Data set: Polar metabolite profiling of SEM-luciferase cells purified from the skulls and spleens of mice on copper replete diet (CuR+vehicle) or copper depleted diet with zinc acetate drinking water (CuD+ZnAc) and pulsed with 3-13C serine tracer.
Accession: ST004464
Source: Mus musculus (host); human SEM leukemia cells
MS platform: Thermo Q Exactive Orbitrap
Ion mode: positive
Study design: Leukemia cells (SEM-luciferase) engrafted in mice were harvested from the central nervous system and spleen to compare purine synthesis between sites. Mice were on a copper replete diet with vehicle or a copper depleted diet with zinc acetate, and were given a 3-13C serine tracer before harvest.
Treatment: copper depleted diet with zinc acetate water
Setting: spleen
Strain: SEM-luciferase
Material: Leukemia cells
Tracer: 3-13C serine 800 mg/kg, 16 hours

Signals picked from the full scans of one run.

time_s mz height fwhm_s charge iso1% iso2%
76 313.106 7.8e4 15 - - -
80 234.913 3.8e5 95 - - -
80 301.129 1.3e5 73 - - -
80 152.106 1.1e5 12 - - -
80 240.176 9.0e4 9 - - -
80 299.150 8.8e4 39 - - -
81 181.158 1.2e5 54 - - -
81 182.080 1.2e5 36 - - -
81 312.114 9.4e4 15 - - -
81 115.050 9.3e4 20 - - -
81 368.148 8.1e4 20 - - -
81 198.112 8.1e4 9 - - -
81 424.260 7.0e4 8 - - -
82 193.108 1.9e5 9 - - -
82 175.097 1.5e5 12 - - -
82 168.112 1.2e5 11 - - -
82 202.108 1.1e5 9 - - -
82 165.076 1.1e5 9 - - -
82 162.091 1.1e5 68 - - -
83 230.135 1.2e5 64 - - -
83 387.117 1.0e5 18 - - -
83 258.162 1.0e5 12 - - -
83 369.328 7.9e4 23 - - -
84 184.919 1.4e5 64 - - -
84 446.359 8.5e4 14 - - -
85 87.091 6.6e5 5 - - -
85 164.143 1.3e5 26 - - -
85 219.054 1.2e5 20 - - -
85 364.325 1.2e5 60 - - -
85 359.354 1.1e5 13 - - -
85 648.484 9.9e4 14 - - -
85 301.078 8.7e4 9 - - -
85 397.117 7.1e4 11 - - -
87 298.335 2.4e5 47 - - -
87 150.112 1.1e5 34 - - -
87 234.181 1.1e5 30 - - -
87 212.126 7.8e4 13 - - -
89 371.143 3.5e5 64 - - -
89 376.299 1.4e5 51 - - -
89 796.510 1.3e5 28 - - -
89 448.207 9.9e4 16 - - -
89 219.171 8.8e4 9 - - -
89 425.387 8.1e4 16 - - -
90 517.322 1.7e5 61 - - -
90 267.188 1.2e5 81 - - -
90 382.323 1.1e5 42 - - -
90 105.042 9.8e4 22 - - -
90 89.079 9.3e4 9 - - -
90 126.127 8.4e4 15 - - -
91 357.130 2.7e5 62 - - -
91 146.925 1.4e5 87 - - -
91 256.169 1.3e5 93 - - -
91 658.475 1.3e5 90 - - -
91 216.976 1.2e5 11 - - -
91 421.312 1.1e5 73 - - -
91 213.158 1.1e5 22 - - -
91 354.175 9.5e4 8 - - -
91 424.260 9.1e4 5 - - -
91 132.101 9.0e4 7 - - -
91 258.162 8.8e4 7 - - -
91 142.158 7.7e4 7 - - -
92 168.945 2.9e5 70 - - -
92 266.165 2.1e5 67 - - -
92 385.159 1.7e5 60 - - -
92 196.132 8.8e4 28 - - -
94 435.194 1.5e5 68 - - -
95 445.309 1.3e5 56 - - -
96 137.082 7.3e5 5 - - -
96 87.091 6.6e5 7 - - -
96 103.086 5.9e5 34 - - -
96 97.076 5.9e5 5 - - -
96 154.097 5.5e5 6 - - -
96 136.086 4.7e5 19 - - -
96 145.096 4.2e5 6 - - -
96 179.092 4.2e5 7 - - -
96 163.097 3.9e5 12 - - -
96 166.097 3.7e5 12 - - -
96 115.086 3.7e5 5 - - -
96 138.066 3.3e5 11 - - -
96 110.071 3.2e5 6 - - -
96 138.102 3.1e5 5 - - -
96 152.081 2.9e5 11 - - -
96 127.086 2.9e5 5 - - -
96 207.122 2.8e5 15 - - -
96 149.081 2.7e5 13 - - -
96 150.102 2.7e5 4 - - -
96 155.092 2.3e5 5 - - -
96 156.076 2.3e5 8 - - -
96 139.097 2.2e5 8 - - -
96 142.097 1.9e5 48 - - -
96 123.091 1.7e5 54 - - -
96 99.091 1.7e5 9 - - -
96 95.060 1.6e5 47 - - -
96 143.081 1.6e5 57 - - -
96 99.055 1.5e5 21 - - -
97 128.118 3.2e5 12 - - -
97 483.378 1.0e5 18 - - -
97 360.346 1.0e5 19 - - -
98 326.364 2.5e5 52 - - -
99 839.532 3.8e5 14 - - -
